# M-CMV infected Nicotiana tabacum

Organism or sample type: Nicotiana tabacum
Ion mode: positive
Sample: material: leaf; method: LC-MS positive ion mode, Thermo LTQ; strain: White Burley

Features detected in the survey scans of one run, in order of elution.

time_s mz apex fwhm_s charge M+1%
33 192.9 4.8e4 4 - -
33 184.0 4.5e4 4 - -
33 134.1 4.2e4 4 - -
33 401.8 3.6e4 5 - -
33 155.9 2.8e4 4 - -
33 347.1 2.7e4 5 - -
33 701.1 2.1e4 3 1 49
33 346.2 2.1e4 5 - -
33 643.1 2.0e4 3 - -
33 517.1 1.7e4 4 - -
33 360.8 1.7e4 4 - -
33 419.2 1.7e4 5 - -
33 736.8 1.6e4 5 - -
33 664.7 1.6e4 2 - -
33 502.4 1.6e4 4 - -
33 320.5 1.5e4 4 - -
33 641.7 1.5e4 5 - -
33 523.1 1.4e4 3 - -
33 585.3 1.4e4 4 - -
33 760.6 1.4e4 6 - -
33 818.8 1.4e4 3 - -
33 723.1 1.3e4 3 - -
34 248.0 6.1e4 5 - -
34 178.0 5.2e4 6 - -
34 400.7 5.0e4 5 - -
34 415.9 4.5e4 2 - -
34 816.3 2.7e4 3 - -
34 643.7 2.4e4 3 - -
34 254.3 2.3e4 4 - -
34 488.0 2.2e4 5 - -
34 730.5 2.0e4 3 - -
34 847.4 2.0e4 3 - -
34 362.6 1.9e4 3 - -
34 490.1 1.9e4 4 - -
34 728.2 1.7e4 3 - -
34 399.2 1.6e4 3 - -
34 191.9 1.6e4 6 - -
34 478.7 1.5e4 4 - -
34 255.3 1.5e4 5 - -
34 785.0 1.4e4 3 - -
34 475.3 1.4e4 4 - -
34 988.0 1.3e4 3 - -
34 723.6 1.3e4 4 - -
34 758.4 2.7e4 2 - -
34 253.0 2.6e4 6 - -
34 745.8 2.6e4 1 - -
34 205.9 2.3e4 4 - -
34 274.0 2.2e4 4 - -
34 431.4 2.1e4 4 - -
34 701.4 2.0e4 3 1 53
34 430.2 1.8e4 6 - -
34 763.7 1.8e4 3 1 48
34 736.0 1.7e4 3 - -
34 740.0 1.6e4 5 - -
34 684.5 1.6e4 3 - -
34 568.8 1.4e4 4 - -
34 802.0 1.3e4 5 - -
34 216.9 5.5e4 5 - -
34 304.9 4.6e4 5 - -
34 514.8 3.8e4 3 - -
34 416.7 3.8e4 6 - -
34 261.0 3.6e4 5 - -
34 364.2 3.4e4 3 - -
34 418.2 3.3e4 4 - -
34 258.8 3.3e4 2 - -
34 718.1 2.6e4 3 - -
34 430.6 2.6e4 3 - -
34 731.6 2.5e4 2 - -
34 572.3 2.5e4 5 - -
34 768.3 2.5e4 3 - -
34 687.9 2.3e4 5 - -
34 414.8 2.1e4 3 - -
34 161.0 2.1e4 6 - -
34 917.3 1.8e4 3 - -
34 559.4 1.7e4 4 - -
34 280.5 1.7e4 2 - -
34 706.5 1.6e4 2 - -
34 547.2 1.6e4 3 - -
34 543.3 1.5e4 3 - -
34 816.9 1.5e4 2 - -
34 334.9 1.5e4 5 - -
34 914.6 1.4e4 2 - -
34 665.8 1.4e4 5 - -
34 594.6 1.4e4 4 - -
34 837.1 1.4e4 3 - -
34 540.1 1.3e4 5 - -
34 508.6 1.3e4 2 - -
34 483.0 1.3e4 2 - -
34 474.8 1.3e4 4 - -
34 330.5 1.3e4 6 - -
35 539.1 2.3e4 4 - -
35 561.1 1.7e4 6 - -
35 776.1 1.6e4 4 - -
35 557.1 1.6e4 7 - -
35 199.0 1.6e4 3 - -
35 86.1 1.5e4 4 - -
35 638.5 1.5e4 6 - -
35 580.8 1.4e4 3 - -
35 834.0 1.4e4 2 - -
35 639.8 1.4e4 3 - -
